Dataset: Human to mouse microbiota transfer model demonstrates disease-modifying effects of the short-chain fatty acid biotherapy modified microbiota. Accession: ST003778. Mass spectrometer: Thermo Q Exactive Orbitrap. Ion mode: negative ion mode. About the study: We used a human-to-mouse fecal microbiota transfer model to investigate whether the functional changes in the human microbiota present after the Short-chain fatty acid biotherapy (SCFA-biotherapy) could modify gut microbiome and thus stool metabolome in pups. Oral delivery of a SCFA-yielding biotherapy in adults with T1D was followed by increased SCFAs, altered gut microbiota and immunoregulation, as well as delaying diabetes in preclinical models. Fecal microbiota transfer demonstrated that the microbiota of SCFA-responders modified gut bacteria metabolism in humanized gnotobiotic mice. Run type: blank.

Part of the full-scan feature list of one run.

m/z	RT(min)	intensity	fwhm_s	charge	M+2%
214.1446	4.97	1.6e5	6	-	-
185.1055	5.00	9.3e5	12	2	-
371.2180	5.03	3.2e6	12	1	3
222.9146	5.05	3.3e5	80	-	-
132.8677	5.05	2.2e5	68	-	-
90.9712	5.07	4.9e5	50	-	-
227.1675	5.07	2.8e5	24	-	-
96.9696	5.07	2.7e5	126	-	-
262.9070	5.07	2.1e5	78	-	-
328.8782	5.08	3.4e5	80	-	-
500.8165	5.08	1.8e5	123	-	-
246.9297	5.08	1.6e5	80	1	-
180.9579	5.08	1.6e5	77	-	-
134.8651	5.10	1.9e5	74	-	-
434.8415	5.16	1.7e5	79	-	-
291.8949	5.18	2.3e5	91	-	-
156.9430	5.21	4.5e5	77	-	-
364.8727	5.24	1.5e5	88	1	-
394.8499	5.37	2.7e5	87	-	-
311.8914	5.50	1.5e5	90	-	-
344.8767	5.59	2.1e5	101	-	-
146.9658	5.79	5.5e5	158	-	-
90.9712	5.80	2.6e5	15	-	-
106.0409	5.96	2.1e5	9	-	-
112.9854	6.06	9.2e5	17	1	-
613.3883	6.06	1.7e5	79	-	-
612.7956	6.12	2.4e5	137	-	-
91.0219	6.21	2.0e5	62	-	-
96.9696	6.21	1.9e5	74	-	-
440.8596	6.24	3.6e5	146	-	-
91.0219	6.25	2.7e5	15	1	-
400.8672	6.29	1.1e6	146	-	-
367.8811	6.38	2.0e5	89	-	-
484.8499	6.40	1.8e5	139	-	-
106.0409	6.50	4.3e5	4	-	-
347.8853	6.63	3.1e5	99	-	-
506.8313	6.71	3.1e5	139	-	-
108.9960	6.81	4.2e5	97	-	-
106.0409	7.36	2.5e6	7	1	-
107.0360	7.36	3.8e5	7	-	-
109.0405	7.36	3.3e5	10	-	-
132.0565	7.36	2.8e5	8	-	-
145.0516	7.36	2.2e5	10	-	-
133.0517	7.36	2.0e5	7	-	-
120.0565	7.36	1.9e5	11	-	-
91.0300	7.36	1.9e5	8	-	-
163.0620	7.36	1.8e5	11	-	-
97.0405	7.36	1.8e5	8	-	-
136.0514	7.36	1.5e5	9	-	-
131.0356	7.36	1.5e5	15	-	-
111.0562	7.37	1.5e5	9	-	-
239.1398	7.39	2.2e5	47	-	-
143.1075	7.40	5.6e5	32	1	-
220.1463	7.40	2.2e5	51	-	-
221.1544	7.42	5.3e5	43	-	-
199.1700	7.43	3.5e5	43	-	-
236.1050	7.45	3.3e5	39	-	-
284.2674	7.45	2.5e5	48	1	-
238.1082	7.45	1.9e5	37	-	-
255.2326	7.47	3.9e6	62	1	-
293.1755	7.47	2.2e6	52	1	3
112.9854	7.48	5.6e5	35	-	-
381.2027	7.48	1.7e5	43	-	-
283.2640	7.50	1.2e6	50	-	-
129.0919	7.50	5.5e5	9	-	-
137.0242	7.50	5.4e5	6	-	-
114.9361	7.51	3.0e6	14	1	55
227.2013	7.51	1.3e6	43	1	-
130.9310	7.51	6.0e5	10	-	-
91.0219	7.51	4.7e5	9	-	-
221.0816	7.51	2.4e5	35	-	-
235.1211	7.51	2.0e5	36	-	-
177.0918	7.51	1.9e5	65	-	-
386.1814	7.51	1.5e5	11	-	-
171.1024	7.53	6.7e5	12	1	-
205.8668	7.53	2.0e5	10	-	-
531.2541	7.53	1.9e5	14	-	-
171.1388	7.53	1.8e5	36	-	-
132.9291	7.54	2.6e5	8	-	-
203.8685	7.54	2.4e5	10	-	-
181.9914	7.57	1.5e6	5	1	-
154.0871	7.57	1.4e6	7	1	-
473.3100	7.57	1.4e6	8	1	6
152.0715	7.57	3.9e5	10	-	-
495.2915	7.57	3.3e5	8	1	-
557.2930	7.57	2.4e5	7	-	-
533.2520	7.57	2.2e5	19	-	-
451.3280	7.59	2.7e7	7	1	4
513.3282	7.59	1.6e7	7	-	-
237.1241	7.59	4.0e6	7	1	3
385.2337	7.59	2.6e6	6	1	5
527.3439	7.59	1.2e6	5	1	-
761.4774	7.59	9.0e5	7	1	-
193.0502	7.59	5.0e5	5	-	-
110.0245	7.59	3.8e5	6	-	-
212.8345	7.59	3.0e5	9	-	-
127.8971	7.59	2.9e5	25	-	-
783.4597	7.59	2.2e5	7	1	-
165.0554	7.59	1.8e5	39	-	-
611.4013	7.59	1.8e5	7	-	-
225.1605	7.60	1.9e7	5	1	5
514.3248	7.60	1.6e7	10	1	5
739.4964	7.60	1.2e7	6	1	14
677.4952	7.60	1.1e7	6	1	10
115.0762	7.60	1.3e6	5	1	-
298.1894	7.60	9.4e5	5	2	-
171.0659	7.60	7.2e5	5	-	-
753.5120	7.60	7.2e5	5	1	-
699.4769	7.60	6.9e5	6	1	-
713.4734	7.60	6.6e5	8	1	50
288.1560	7.60	4.9e5	6	-	-
242.1756	7.60	4.0e5	5	-	-
214.8323	7.60	3.3e5	11	-	-
227.0923	7.60	3.0e5	7	-	-
103.0398	7.60	2.7e5	7	-	-
845.4597	7.60	1.9e5	9	1	-
263.1339	7.60	1.9e5	6	-	-
214.1447	7.60	1.8e5	5	-	-
965.6609	7.60	1.8e5	6	-	-
131.0711	7.60	1.6e5	5	-	-
149.0605	7.60	1.5e5	5	-	-
121.0293	7.62	2.7e7	5	1	-
487.3048	7.62	6.3e6	7	1	31
150.9890	7.62	3.2e6	5	-	-
123.9018	7.62	2.3e6	10	-	-
125.8996	7.62	1.3e6	20	-	-
101.0606	7.62	1.3e6	5	-	-
105.0013	7.62	6.6e5	5	-	-
186.1132	7.62	6.5e5	5	-	-
117.0555	7.62	5.9e5	5	-	-
157.0503	7.62	5.9e5	5	-	-
226.1080	7.62	5.4e5	6	-	-
117.0014	7.62	5.4e5	5	-	-
261.1369	7.62	5.3e5	5	-	-
233.1025	7.62	4.1e5	5	-	-
242.1866	7.62	3.7e5	5	-	-
157.0867	7.62	3.4e5	9	-	-
159.0662	7.62	3.4e5	5	-	-
143.0712	7.62	3.1e5	5	-	-
143.0207	7.62	2.5e5	5	-	-
170.0820	7.62	2.5e5	4	-	-
187.0608	7.62	2.4e5	5	-	-
185.0818	7.62	2.2e5	5	-	-
243.1619	7.62	2.1e5	5	-	-
216.8302	7.62	2.0e5	5	-	-
173.0453	7.62	1.7e5	5	-	-
213.0768	7.62	1.6e5	7	-	-
159.1025	7.62	1.5e5	6	-	-
145.0867	7.62	1.5e5	5	-	-
133.0868	7.64	1.7e6	4	1	-
535.2884	7.64	7.8e5	11	1	45
105.0555	7.64	6.9e5	4	-	-
129.0555	7.64	6.9e5	6	-	-
597.3849	7.64	4.6e5	5	-	-
152.9849	7.64	3.1e5	5	-	-
142.0507	7.64	3.1e5	5	-	-
96.9696	7.64	2.8e5	25	-	-
143.0347	7.64	2.8e5	6	-	-
87.0449	7.64	2.7e5	6	-	-
135.0450	7.64	2.2e5	5	-	-
212.1483	7.64	1.7e5	6	-	-
350.8692	7.74	2.0e5	156	-	-
137.0354	7.78	2.4e5	20	-	-
115.0398	8.12	5.2e5	24	1	-
613.3880	8.14	5.7e6	24	1	11
676.3916	8.14	7.3e5	24	1	-
697.3703	8.14	4.2e5	24	1	14
169.0980	8.14	3.0e5	171	-	-
96.9696	8.15	2.6e5	42	-	-
635.3696	8.17	2.6e5	24	1	-
675.3884	8.19	1.8e6	24	-	-
90.9711	8.20	2.9e5	42	-	-
371.2180	8.25	2.5e5	58	-	-
90.9712	8.37	2.9e5	16	-	-
416.8410	8.59	2.5e5	193	-	-
96.9696	8.64	2.4e5	14	-	-
90.9712	8.67	3.3e5	15	-	-
220.0928	8.81	2.0e5	15	-	-
260.0933	8.83	1.9e5	15	1	-
220.1009	8.85	1.0e7	16	1	5
304.0832	8.85	3.8e5	15	1	-
432.0291	8.85	2.0e5	16	1	-
326.0651	8.85	1.7e5	16	-	-
366.0574	8.86	2.3e5	14	1	-
90.9711	8.99	3.7e5	29	-	-
116.9284	9.13	2.6e5	4	-	-
185.1054	9.21	2.8e5	40	-	-
371.2180	9.29	1.0e6	63	1	-
90.9712	9.38	3.9e5	16	-	-
355.8723	9.47	1.6e5	96	-	-
96.9696	9.51	2.7e5	28	-	-
106.0408	9.65	1.6e5	4	-	-
408.8541	9.68	1.6e5	137	-	-
96.9696	9.74	2.5e5	8	-	-
89.0242	9.88	3.8e6	25	1	-
258.0809	9.88	1.9e5	16	-	-
174.0986	9.90	2.7e6	16	-	-
116.9284	9.96	1.5e6	4	-	-
172.9576	9.96	3.8e5	4	-	-
105.9357	9.96	2.9e5	5	-	-
